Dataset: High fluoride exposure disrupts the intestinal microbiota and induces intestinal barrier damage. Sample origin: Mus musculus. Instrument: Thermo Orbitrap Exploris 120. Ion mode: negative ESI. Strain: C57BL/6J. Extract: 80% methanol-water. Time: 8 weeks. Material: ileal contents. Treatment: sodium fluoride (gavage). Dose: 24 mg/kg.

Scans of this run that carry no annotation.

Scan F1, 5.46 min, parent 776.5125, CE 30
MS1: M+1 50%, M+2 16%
383.351(7)
496.273(11)
776.511(1000)

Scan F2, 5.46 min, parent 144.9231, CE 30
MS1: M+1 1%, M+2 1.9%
100.933(1000)

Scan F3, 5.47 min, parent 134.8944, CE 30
134.868(25)
134.894(1000)
134.921(7)

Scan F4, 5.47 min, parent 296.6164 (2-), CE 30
96.960(31)
134.894(22)
296.616(1000)
496.272(29)
497.277(8)

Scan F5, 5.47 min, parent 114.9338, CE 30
97.931(15)
99.926(24)
114.934(1000)

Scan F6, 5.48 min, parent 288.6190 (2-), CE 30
87.859(6)
96.960(33)
106.408(5)
176.859(15)
184.896(6)
221.081(6)
275.943(5)
288.619(1000)
480.279(34)
481.284(9)

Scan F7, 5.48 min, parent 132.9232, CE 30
100.933(235)
115.920(1000)
116.921(34)
132.923(413)

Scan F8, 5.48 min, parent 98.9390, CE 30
55.019(12)
98.939(1000)

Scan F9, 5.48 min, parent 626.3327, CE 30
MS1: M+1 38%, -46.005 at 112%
116.928(44)
580.327(1000)
581.329(72)
582.263(32)

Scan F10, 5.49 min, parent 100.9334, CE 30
99.926(10)
100.933(1000)

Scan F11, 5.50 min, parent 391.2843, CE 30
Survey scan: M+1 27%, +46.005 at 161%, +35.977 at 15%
391.149(6)
391.178(5)
391.283(1000)
391.388(5)
391.417(6)

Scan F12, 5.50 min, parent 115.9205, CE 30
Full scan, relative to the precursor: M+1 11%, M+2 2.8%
99.926(54)
115.920(1000)

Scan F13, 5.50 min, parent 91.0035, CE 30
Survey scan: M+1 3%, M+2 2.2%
44.998(1000)

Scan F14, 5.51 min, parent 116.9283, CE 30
99.926(16)
116.928(1000)

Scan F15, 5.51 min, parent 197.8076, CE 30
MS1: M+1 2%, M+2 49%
160.842(242)
162.839(630)
197.808(1000)

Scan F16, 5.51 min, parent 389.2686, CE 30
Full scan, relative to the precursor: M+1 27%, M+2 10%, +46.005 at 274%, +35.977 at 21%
345.279(11)
389.268(1000)

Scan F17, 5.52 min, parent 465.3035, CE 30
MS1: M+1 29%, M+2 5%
96.960(75)
465.303(1000)

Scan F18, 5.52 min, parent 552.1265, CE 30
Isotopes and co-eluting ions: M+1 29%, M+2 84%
480.172(38)
514.141(42)
516.148(1000)
517.150(30)

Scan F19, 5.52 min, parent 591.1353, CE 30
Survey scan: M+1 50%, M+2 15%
200.858(1000)
201.859(54)
305.248(59)
415.322(32)
545.130(94)
573.121(49)

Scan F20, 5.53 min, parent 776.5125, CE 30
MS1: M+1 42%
383.351(11)
496.272(10)
776.510(1000)

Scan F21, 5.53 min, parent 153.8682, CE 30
153.868(1000)

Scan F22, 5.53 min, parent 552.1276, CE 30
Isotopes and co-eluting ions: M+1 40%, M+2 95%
152.996(41)
480.173(36)
514.140(48)
516.148(1000)

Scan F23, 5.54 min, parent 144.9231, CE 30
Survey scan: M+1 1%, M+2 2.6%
100.933(1000)

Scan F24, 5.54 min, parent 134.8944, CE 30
134.868(25)
134.894(1000)
134.922(7)

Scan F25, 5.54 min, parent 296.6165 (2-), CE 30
96.960(31)
134.894(31)
135.895(7)
278.219(14)
296.616(1000)
496.272(30)
497.277(7)

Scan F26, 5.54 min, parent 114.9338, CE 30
97.931(16)
99.926(28)
114.934(1000)

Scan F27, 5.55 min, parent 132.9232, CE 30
100.933(215)
115.920(1000)
116.920(30)
132.923(433)

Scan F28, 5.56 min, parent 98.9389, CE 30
55.019(18)
81.937(5)
98.939(1000)

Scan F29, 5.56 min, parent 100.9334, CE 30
99.926(10)
100.933(1000)

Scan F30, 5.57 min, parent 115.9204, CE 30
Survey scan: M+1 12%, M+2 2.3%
99.926(41)
115.920(1000)

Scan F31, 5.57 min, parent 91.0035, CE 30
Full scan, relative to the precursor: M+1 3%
44.998(1000)

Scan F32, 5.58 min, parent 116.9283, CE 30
73.029(5)
99.926(16)
116.928(1000)

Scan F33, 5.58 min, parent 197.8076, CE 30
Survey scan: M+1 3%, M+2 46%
160.842(239)
162.839(625)
197.808(1000)

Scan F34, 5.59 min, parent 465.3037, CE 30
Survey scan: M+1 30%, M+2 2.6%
96.960(75)
465.303(1000)

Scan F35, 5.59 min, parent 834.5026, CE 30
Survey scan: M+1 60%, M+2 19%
99.926(40)
116.928(1000)
241.011(34)
255.232(40)
279.233(39)

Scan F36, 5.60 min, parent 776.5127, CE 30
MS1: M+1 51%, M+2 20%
496.272(10)
776.511(1000)

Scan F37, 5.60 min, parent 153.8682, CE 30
153.868(1000)

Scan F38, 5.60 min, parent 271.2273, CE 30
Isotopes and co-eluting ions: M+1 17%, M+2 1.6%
225.221(11)
271.227(1000)

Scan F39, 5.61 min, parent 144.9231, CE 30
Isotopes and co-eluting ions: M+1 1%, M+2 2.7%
100.933(1000)

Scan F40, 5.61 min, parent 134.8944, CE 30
134.867(27)
134.894(1000)
134.921(8)

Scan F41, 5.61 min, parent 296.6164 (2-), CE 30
96.960(34)
134.894(45)
135.895(8)
210.158(5)
278.220(18)
296.616(1000)
496.273(32)
497.276(7)

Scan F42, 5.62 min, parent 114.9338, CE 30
97.931(16)
99.926(35)
114.934(1000)

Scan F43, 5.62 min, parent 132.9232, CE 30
100.933(215)
115.920(1000)
132.923(435)

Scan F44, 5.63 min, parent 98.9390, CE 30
55.019(11)
98.939(1000)

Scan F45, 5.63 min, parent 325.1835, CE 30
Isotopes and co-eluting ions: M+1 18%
116.928(15)
129.095(10)
245.896(9)
325.183(1000)

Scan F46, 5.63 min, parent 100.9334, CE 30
99.926(9)
100.933(1000)

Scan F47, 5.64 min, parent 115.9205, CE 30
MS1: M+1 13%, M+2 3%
99.926(47)
115.920(1000)

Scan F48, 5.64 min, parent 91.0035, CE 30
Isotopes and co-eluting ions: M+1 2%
44.998(1000)

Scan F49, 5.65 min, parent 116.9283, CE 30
99.926(15)
116.928(1000)

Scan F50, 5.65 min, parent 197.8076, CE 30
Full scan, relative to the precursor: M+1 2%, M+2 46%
160.842(234)
162.839(611)
197.807(1000)

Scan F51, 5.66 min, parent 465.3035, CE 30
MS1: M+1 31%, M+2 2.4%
96.960(71)
465.303(1000)

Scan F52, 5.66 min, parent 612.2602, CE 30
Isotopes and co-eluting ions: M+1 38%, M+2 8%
116.928(1000)

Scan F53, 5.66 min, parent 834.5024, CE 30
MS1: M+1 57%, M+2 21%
99.926(36)
116.928(1000)
241.012(34)
255.232(42)
279.233(30)

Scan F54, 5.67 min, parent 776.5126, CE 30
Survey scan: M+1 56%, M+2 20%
496.273(11)
776.511(1000)

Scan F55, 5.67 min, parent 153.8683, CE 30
153.868(1000)
153.901(6)

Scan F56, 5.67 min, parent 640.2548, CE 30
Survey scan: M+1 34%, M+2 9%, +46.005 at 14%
100.933(1000)
144.923(608)
536.243(91)
580.231(39)

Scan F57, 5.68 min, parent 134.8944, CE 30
117.918(5)
134.894(1000)

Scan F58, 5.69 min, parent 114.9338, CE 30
97.931(19)
99.926(42)
114.934(1000)

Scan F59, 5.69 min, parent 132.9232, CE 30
100.933(231)
115.920(1000)
116.920(34)
132.923(407)

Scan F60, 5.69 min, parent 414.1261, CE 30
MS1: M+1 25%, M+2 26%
99.926(219)
100.933(35)
103.912(125)
118.899(375)
119.907(379)
127.840(30)
134.894(460)
135.902(224)
278.060(52)
339.045(56)
340.115(46)
342.128(481)
358.123(57)
360.139(1000)
378.150(768)
396.114(37)
414.125(285)
